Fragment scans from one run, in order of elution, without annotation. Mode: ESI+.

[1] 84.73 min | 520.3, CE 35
<p m="184.1" h="568"/>;
<p m="502.3" h="999"/>

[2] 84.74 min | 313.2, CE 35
<p m="277.1" h="108"/>;
<p m="295.1" h="999"/>

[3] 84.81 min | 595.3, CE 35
<p m="317.2" h="52"/>;
<p m="335.3" h="999"/>;
<p m="559.2" h="80"/>;
<p m="577.2" h="167"/>

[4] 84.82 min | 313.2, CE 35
<p m="277.2" h="112"/>;
<p m="295.1" h="999"/>

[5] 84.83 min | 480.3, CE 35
<p m="339.3" h="999"/>;
<p m="462.3" h="84"/>

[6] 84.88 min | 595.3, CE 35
<p m="317.4" h="54"/>;
<p m="335.3" h="999"/>;
<p m="559.2" h="89"/>;
<p m="577.2" h="159"/>

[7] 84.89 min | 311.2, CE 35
<p m="277.2" h="94"/>;
<p m="295.1" h="999"/>

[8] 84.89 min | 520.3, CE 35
<p m="184.0" h="592"/>;
<p m="502.3" h="999"/>

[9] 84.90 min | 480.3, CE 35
<p m="339.3" h="999"/>;
<p m="462.4" h="64"/>

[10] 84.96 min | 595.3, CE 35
<p m="261.2" h="41"/>;
<p m="317.3" h="72"/>;
<p m="335.3" h="999"/>;
<p m="559.4" h="83"/>;
<p m="576.4" h="67"/>;
<p m="577.2" h="285"/>

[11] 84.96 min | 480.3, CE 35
<p m="339.4" h="999"/>;
<p m="462.3" h="59"/>

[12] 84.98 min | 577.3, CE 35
<p m="243.2" h="121"/>;
<p m="261.2" h="93"/>;
<p m="317.1" h="200"/>;
<p m="335.2" h="999"/>;
<p m="415.2" h="121"/>;
<p m="558.4" h="146"/>;
<p m="559.3" h="703"/>

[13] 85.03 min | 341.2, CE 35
<p m="121.0" h="43"/>;
<p m="135.0" h="55"/>;
<p m="247.3" h="75"/>;
<p m="323.3" h="999"/>

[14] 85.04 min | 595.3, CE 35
<p m="292.3" h="47"/>;
<p m="318.3" h="102"/>;
<p m="335.3" h="309"/>;
<p m="336.3" h="999"/>;
<p m="343.2" h="58"/>;
<p m="424.5" h="47"/>;
<p m="508.4" h="60"/>;
<p m="537.2" h="53"/>;
<p m="540.2" h="51"/>;
<p m="560.4" h="69"/>;
<p m="564.2" h="60"/>;
<p m="565.6" h="67"/>;
<p m="578.1" h="271"/>;
<p m="578.9" h="97"/>

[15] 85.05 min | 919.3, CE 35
<p m="303.0" h="714"/>;
<p m="465.1" h="288"/>;
<p m="757.1" h="999"/>

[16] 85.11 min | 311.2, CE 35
<p m="293.2" h="999"/>

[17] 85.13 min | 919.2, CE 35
<p m="303.1" h="666"/>;
<p m="465.1" h="185"/>;
<p m="757.1" h="999"/>

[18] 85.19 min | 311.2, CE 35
<p m="275.2" h="52"/>;
<p m="293.2" h="999"/>

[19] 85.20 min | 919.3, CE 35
<p m="303.0" h="713"/>;
<p m="465.1" h="294"/>;
<p m="757.0" h="999"/>

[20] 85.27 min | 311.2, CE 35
<p m="275.2" h="41"/>;
<p m="293.2" h="999"/>

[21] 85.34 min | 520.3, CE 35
<p m="184.1" h="707"/>;
<p m="502.3" h="999"/>

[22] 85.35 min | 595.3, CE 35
<p m="243.2" h="52"/>;
<p m="301.2" h="50"/>;
<p m="335.3" h="999"/>;
<p m="423.0" h="84"/>;
<p m="425.4" h="51"/>;
<p m="441.4" h="48"/>;
<p m="503.5" h="57"/>;
<p m="507.7" h="64"/>;
<p m="513.2" h="46"/>;
<p m="541.6" h="59"/>;
<p m="551.4" h="85"/>;
<p m="559.2" h="111"/>;
<p m="563.3" h="52"/>;
<p m="577.3" h="728"/>

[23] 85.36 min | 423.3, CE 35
<p m="243.2" h="46"/>;
<p m="259.2" h="50"/>;
<p m="261.2" h="82"/>;
<p m="288.9" h="66"/>;
<p m="303.4" h="75"/>;
<p m="315.2" h="59"/>;
<p m="327.2" h="55"/>;
<p m="333.1" h="57"/>;
<p m="345.3" h="71"/>;
<p m="351.3" h="91"/>;
<p m="357.2" h="47"/>;
<p m="369.2" h="228"/>;
<p m="387.3" h="431"/>;
<p m="405.2" h="999"/>

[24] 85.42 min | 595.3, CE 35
<p m="179.0" h="78"/>;
<p m="227.0" h="70"/>;
<p m="243.3" h="96"/>;
<p m="265.9" h="113"/>;
<p m="285.1" h="100"/>;
<p m="321.3" h="69"/>;
<p m="325.4" h="78"/>;
<p m="335.3" h="999"/>;
<p m="391.1" h="78"/>;
<p m="425.3" h="77"/>;
<p m="545.4" h="71"/>;
<p m="549.1" h="115"/>;
<p m="575.4" h="68"/>;
<p m="577.2" h="867"/>

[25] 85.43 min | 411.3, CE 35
<p m="211.0" h="84"/>;
<p m="295.2" h="86"/>;
<p m="319.2" h="61"/>;
<p m="323.2" h="125"/>;
<p m="344.3" h="88"/>;
<p m="345.1" h="83"/>;
<p m="370.3" h="75"/>;
<p m="375.0" h="124"/>;
<p m="375.8" h="72"/>;
<p m="378.4" h="165"/>;
<p m="379.3" h="137"/>;
<p m="393.2" h="999"/>;
<p m="394.3" h="147"/>;
<p m="402.4" h="72"/>

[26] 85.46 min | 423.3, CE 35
<p m="259.2" h="50"/>;
<p m="261.2" h="111"/>;
<p m="277.1" h="55"/>;
<p m="289.2" h="42"/>;
<p m="321.3" h="44"/>;
<p m="327.2" h="42"/>;
<p m="345.3" h="44"/>;
<p m="351.2" h="80"/>;
<p m="357.1" h="43"/>;
<p m="369.3" h="258"/>;
<p m="387.2" h="485"/>;
<p m="405.2" h="999"/>

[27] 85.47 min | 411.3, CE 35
<p m="159.5" h="162"/>;
<p m="253.3" h="217"/>;
<p m="323.5" h="137"/>;
<p m="325.2" h="122"/>;
<p m="337.4" h="132"/>;
<p m="353.2" h="168"/>;
<p m="365.3" h="186"/>;
<p m="370.4" h="180"/>;
<p m="375.3" h="315"/>;
<p m="381.3" h="172"/>;
<p m="383.3" h="243"/>;
<p m="392.8" h="754"/>;
<p m="393.5" h="999"/>;
<p m="402.5" h="154"/>

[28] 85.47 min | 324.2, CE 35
<p m="268.1" h="999"/>

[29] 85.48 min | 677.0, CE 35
<p m="367.1" h="408"/>;
<p m="369.6" h="504"/>;
<p m="377.4" h="303"/>;
<p m="383.1" h="417"/>;
<p m="483.4" h="272"/>;
<p m="536.3" h="283"/>;
<p m="537.1" h="351"/>;
<p m="547.7" h="281"/>;
<p m="558.1" h="310"/>;
<p m="615.4" h="446"/>;
<p m="632.3" h="351"/>;
<p m="657.9" h="461"/>;
<p m="658.6" h="722"/>;
<p m="659.6" h="999"/>

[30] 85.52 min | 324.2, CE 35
<p m="268.1" h="999"/>

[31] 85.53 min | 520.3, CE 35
<p m="184.0" h="472"/>;
<p m="185.0" h="122"/>;
<p m="345.1" h="59"/>;
<p m="503.4" h="999"/>

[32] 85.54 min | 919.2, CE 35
<p m="303.1" h="723"/>;
<p m="304.1" h="255"/>;
<p m="465.0" h="205"/>;
<p m="466.0" h="127"/>;
<p m="757.1" h="523"/>;
<p m="758.1" h="999"/>

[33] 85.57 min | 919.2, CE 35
<p m="303.0" h="798"/>;
<p m="465.1" h="229"/>;
<p m="757.1" h="999"/>

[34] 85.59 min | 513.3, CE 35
<p m="215.1" h="203"/>;
<p m="245.3" h="335"/>;
<p m="263.2" h="339"/>;
<p m="305.2" h="522"/>;
<p m="337.3" h="954"/>;
<p m="341.2" h="143"/>;
<p m="357.3" h="196"/>;
<p m="379.3" h="329"/>;
<p m="385.4" h="147"/>;
<p m="433.4" h="133"/>;
<p m="459.3" h="268"/>;
<p m="467.2" h="198"/>;
<p m="477.3" h="500"/>;
<p m="495.2" h="999"/>

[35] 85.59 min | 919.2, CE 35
<p m="303.0" h="801"/>;
<p m="304.1" h="271"/>;
<p m="465.0" h="230"/>;
<p m="466.1" h="172"/>;
<p m="757.1" h="702"/>;
<p m="758.1" h="999"/>

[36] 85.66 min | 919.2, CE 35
<p m="303.1" h="647"/>;
<p m="465.1" h="171"/>;
<p m="757.2" h="999"/>

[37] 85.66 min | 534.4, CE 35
<p m="184.1" h="93"/>;
<p m="375.3" h="59"/>;
<p m="393.4" h="999"/>;
<p m="516.3" h="271"/>

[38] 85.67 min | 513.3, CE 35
<p m="215.0" h="198"/>;
<p m="245.3" h="299"/>;
<p m="263.2" h="556"/>;
<p m="287.2" h="127"/>;
<p m="305.2" h="298"/>;
<p m="337.2" h="999"/>;
<p m="357.2" h="179"/>;
<p m="379.3" h="349"/>;
<p m="385.3" h="227"/>;
<p m="421.3" h="142"/>;
<p m="441.2" h="115"/>;
<p m="459.3" h="304"/>;
<p m="477.2" h="394"/>;
<p m="495.3" h="485"/>

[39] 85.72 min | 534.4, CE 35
<p m="184.1" h="159"/>;
<p m="393.3" h="999"/>;
<p m="499.0" h="45"/>;
<p m="516.3" h="457"/>

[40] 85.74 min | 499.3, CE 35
<p m="245.3" h="79"/>;
<p m="263.3" h="133"/>;
<p m="287.4" h="75"/>;
<p m="317.3" h="74"/>;
<p m="329.3" h="88"/>;
<p m="335.3" h="98"/>;
<p m="337.3" h="999"/>;
<p m="353.3" h="174"/>;
<p m="371.3" h="195"/>;
<p m="379.3" h="76"/>;
<p m="389.3" h="93"/>;
<p m="445.2" h="286"/>;
<p m="463.4" h="199"/>;
<p m="481.2" h="497"/>

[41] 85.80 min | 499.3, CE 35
<p m="245.2" h="127"/>;
<p m="263.3" h="145"/>;
<p m="317.3" h="78"/>;
<p m="329.3" h="74"/>;
<p m="335.3" h="86"/>;
<p m="337.3" h="999"/>;
<p m="347.3" h="81"/>;
<p m="353.3" h="137"/>;
<p m="371.3" h="208"/>;
<p m="389.3" h="89"/>;
<p m="407.2" h="83"/>;
<p m="445.3" h="367"/>;
<p m="463.3" h="301"/>;
<p m="481.3" h="472"/>

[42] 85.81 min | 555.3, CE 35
<p m="275.2" h="285"/>;
<p m="293.1" h="302"/>;
<p m="303.1" h="167"/>;
<p m="319.4" h="180"/>;
<p m="378.5" h="182"/>;
<p m="383.6" h="222"/>;
<p m="467.7" h="195"/>;
<p m="477.5" h="217"/>;
<p m="487.1" h="181"/>;
<p m="505.4" h="216"/>;
<p m="519.1" h="281"/>;
<p m="536.2" h="591"/>;
<p m="537.5" h="999"/>;
<p m="546.5" h="199"/>

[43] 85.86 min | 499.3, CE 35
<p m="245.3" h="96"/>;
<p m="263.2" h="195"/>;
<p m="305.3" h="77"/>;
<p m="317.2" h="66"/>;
<p m="335.2" h="63"/>;
<p m="337.2" h="999"/>;
<p m="347.2" h="79"/>;
<p m="353.3" h="145"/>;
<p m="371.2" h="196"/>;
<p m="389.4" h="79"/>;
<p m="407.3" h="62"/>;
<p m="445.3" h="358"/>;
<p m="463.3" h="284"/>;
<p m="481.3" h="422"/>

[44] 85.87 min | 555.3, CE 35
<p m="293.1" h="333"/>;
<p m="295.2" h="124"/>;
<p m="319.4" h="197"/>;
<p m="415.2" h="128"/>;
<p m="423.2" h="139"/>;
<p m="483.6" h="130"/>;
<p m="494.4" h="119"/>;
<p m="495.5" h="135"/>;
<p m="501.3" h="184"/>;
<p m="519.5" h="127"/>;
<p m="523.2" h="133"/>;
<p m="535.8" h="192"/>;
<p m="536.4" h="811"/>;
<p m="537.3" h="999"/>

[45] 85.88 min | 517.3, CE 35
<p m="281.0" h="59"/>;
<p m="293.8" h="46"/>;
<p m="296.9" h="41"/>;
<p m="333.2" h="74"/>;
<p m="341.3" h="43"/>;
<p m="387.1" h="50"/>;
<p m="425.4" h="104"/>;
<p m="471.9" h="120"/>;
<p m="481.4" h="92"/>;
<p m="499.5" h="999"/>

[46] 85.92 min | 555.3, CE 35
<p m="295.4" h="96"/>;
<p m="309.4" h="102"/>;
<p m="340.4" h="159"/>;
<p m="365.2" h="122"/>;
<p m="366.5" h="107"/>;
<p m="378.8" h="172"/>;
<p m="409.2" h="160"/>;
<p m="445.4" h="91"/>;
<p m="474.3" h="126"/>;
<p m="509.1" h="190"/>;
<p m="519.5" h="254"/>;
<p m="536.3" h="546"/>;
<p m="537.3" h="999"/>;
<p m="538.3" h="129"/>

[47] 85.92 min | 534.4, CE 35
<p m="184.0" h="984"/>;
<p m="278.3" h="161"/>;
<p m="292.7" h="148"/>;
<p m="337.2" h="201"/>;
<p m="394.4" h="671"/>;
<p m="408.6" h="146"/>;
<p m="447.3" h="152"/>;
<p m="479.4" h="130"/>;
<p m="491.6" h="154"/>;
<p m="499.2" h="302"/>;
<p m="517.0" h="999"/>;
<p m="517.6" h="721"/>;
<p m="518.5" h="379"/>;
<p m="520.0" h="137"/>

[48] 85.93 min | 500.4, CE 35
<p m="264.2" h="148"/>;
<p m="293.2" h="999"/>;
<p m="311.1" h="198"/>;
<p m="337.3" h="355"/>;
<p m="338.4" h="840"/>;
<p m="354.2" h="127"/>;
<p m="372.3" h="280"/>;
<p m="408.3" h="128"/>;
<p m="422.3" h="114"/>;
<p m="446.3" h="475"/>;
<p m="463.9" h="120"/>;
<p m="464.6" h="446"/>;
<p m="482.2" h="678"/>;
<p m="483.2" h="219"/>

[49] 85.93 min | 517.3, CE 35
<p m="173.1" h="97"/>;
<p m="249.0" h="124"/>;
<p m="253.4" h="97"/>;
<p m="278.3" h="115"/>;
<p m="347.3" h="129"/>;
<p m="354.3" h="100"/>;
<p m="393.4" h="173"/>;
<p m="425.4" h="454"/>;
<p m="429.1" h="152"/>;
<p m="450.3" h="115"/>;
<p m="489.4" h="104"/>;
<p m="499.2" h="999"/>;
<p m="499.9" h="152"/>;
<p m="500.6" h="145"/>

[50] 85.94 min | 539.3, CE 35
<p m="183.8" h="74"/>;
<p m="185.0" h="185"/>;
<p m="203.0" h="999"/>;
<p m="259.0" h="840"/>;
<p m="260.0" h="81"/>;
<p m="349.2" h="172"/>;
<p m="351.2" h="97"/>;
<p m="367.2" h="87"/>;
<p m="377.3" h="719"/>;
<p m="378.3" h="100"/>;
<p m="433.3" h="65"/>;
<p m="520.5" h="167"/>;
<p m="521.4" h="499"/>;
<p m="522.6" h="65"/>

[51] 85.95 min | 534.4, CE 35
<p m="184.0" h="351"/>;
<p m="185.1" h="230"/>;
<p m="278.3" h="101"/>;
<p m="284.3" h="51"/>;
<p m="338.2" h="69"/>;
<p m="349.3" h="87"/>;
<p m="356.2" h="64"/>;
<p m="394.4" h="112"/>;
<p m="422.2" h="71"/>;
<p m="447.2" h="58"/>;
<p m="472.1" h="100"/>;
<p m="475.4" h="87"/>;
<p m="499.7" h="160"/>;
<p m="517.5" h="999"/>

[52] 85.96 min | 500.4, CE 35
<p m="263.3" h="214"/>;
<p m="264.2" h="213"/>;
<p m="293.3" h="875"/>;
<p m="311.2" h="209"/>;
<p m="337.4" h="455"/>;
<p m="338.3" h="999"/>;
<p m="354.4" h="223"/>;
<p m="372.4" h="377"/>;
<p m="428.4" h="188"/>;
<p m="446.3" h="689"/>;
<p m="464.3" h="599"/>;
<p m="465.1" h="203"/>;
<p m="482.2" h="866"/>;
<p m="483.1" h="262"/>

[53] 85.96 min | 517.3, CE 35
<p m="202.2" h="96"/>;
<p m="231.0" h="110"/>;
<p m="251.0" h="82"/>;
<p m="253.1" h="122"/>;
<p m="293.1" h="202"/>;
<p m="319.5" h="87"/>;
<p m="344.9" h="87"/>;
<p m="375.3" h="116"/>;
<p m="407.3" h="93"/>;
<p m="425.2" h="342"/>;
<p m="443.4" h="358"/>;
<p m="445.3" h="165"/>;
<p m="499.3" h="999"/>;
<p m="500.1" h="112"/>

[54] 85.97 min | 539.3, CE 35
<p m="184.9" h="258"/>;
<p m="202.9" h="999"/>;
<p m="259.1" h="819"/>;
<p m="277.1" h="106"/>;
<p m="281.3" h="73"/>;
<p m="282.3" h="78"/>;
<p m="293.1" h="83"/>;
<p m="367.2" h="133"/>;
<p m="377.3" h="470"/>;
<p m="378.3" h="87"/>;
<p m="397.1" h="76"/>;
<p m="520.6" h="128"/>;
<p m="521.3" h="621"/>;
<p m="522.6" h="71"/>

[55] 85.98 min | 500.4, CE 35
<p m="264.2" h="139"/>;
<p m="293.2" h="779"/>;
<p m="311.1" h="207"/>;
<p m="337.3" h="350"/>;
<p m="338.4" h="999"/>;
<p m="354.4" h="168"/>;
<p m="372.3" h="187"/>;
<p m="390.3" h="110"/>;
<p m="428.3" h="131"/>;
<p m="446.3" h="473"/>;
<p m="464.3" h="535"/>;
<p m="465.0" h="162"/>;
<p m="482.3" h="555"/>;
<p m="483.2" h="119"/>

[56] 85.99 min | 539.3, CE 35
<p m="185.0" h="340"/>;
<p m="203.0" h="803"/>;
<p m="259.0" h="999"/>;
<p m="260.1" h="108"/>;
<p m="349.2" h="180"/>;
<p m="359.3" h="131"/>;
<p m="367.2" h="209"/>;
<p m="377.3" h="533"/>;
<p m="465.4" h="86"/>;
<p m="493.3" h="87"/>;
<p m="503.4" h="88"/>;
<p m="520.3" h="173"/>;
<p m="521.4" h="487"/>;
<p m="522.3" h="114"/>

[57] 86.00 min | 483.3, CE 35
<p m="216.1" h="157"/>;
<p m="291.1" h="168"/>;
<p m="293.2" h="753"/>;
<p m="307.4" h="155"/>;
<p m="344.3" h="243"/>;
<p m="347.4" h="223"/>;
<p m="349.1" h="251"/>;
<p m="351.3" h="164"/>;
<p m="383.6" h="264"/>;
<p m="393.2" h="149"/>;
<p m="433.6" h="145"/>;
<p m="437.4" h="170"/>;
<p m="464.7" h="340"/>;
<p m="465.4" h="999"/>

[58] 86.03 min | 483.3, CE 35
<p m="148.9" h="244"/>;
<p m="277.2" h="433"/>;
<p m="293.3" h="220"/>;
<p m="296.1" h="294"/>;
<p m="325.0" h="170"/>;
<p m="341.3" h="505"/>;
<p m="352.0" h="158"/>;
<p m="395.4" h="212"/>;
<p m="437.3" h="441"/>;
<p m="439.4" h="287"/>;
<p m="451.4" h="170"/>;
<p m="464.5" h="231"/>;
<p m="465.3" h="999"/>;
<p m="466.4" h="741"/>

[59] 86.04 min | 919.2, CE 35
<p m="303.0" h="694"/>;
<p m="465.0" h="242"/>;
<p m="757.1" h="999"/>

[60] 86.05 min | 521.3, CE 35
<p m="184.0" h="999"/>;
<p m="185.1" h="138"/>;
<p m="345.2" h="50"/>;
<p m="349.2" h="161"/>;
<p m="458.3" h="43"/>;
<p m="476.4" h="65"/>;
<p m="502.4" h="589"/>;
<p m="503.5" h="942"/>;
<p m="521.0" h="64"/>

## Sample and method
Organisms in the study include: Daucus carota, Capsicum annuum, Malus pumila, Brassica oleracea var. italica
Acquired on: LTQ-FT (Thermo Fisher Scientific)
Sample: organism: Solanum melongena; tissue: fruit; isolate: KDRI2022_SE62_KP006
Title: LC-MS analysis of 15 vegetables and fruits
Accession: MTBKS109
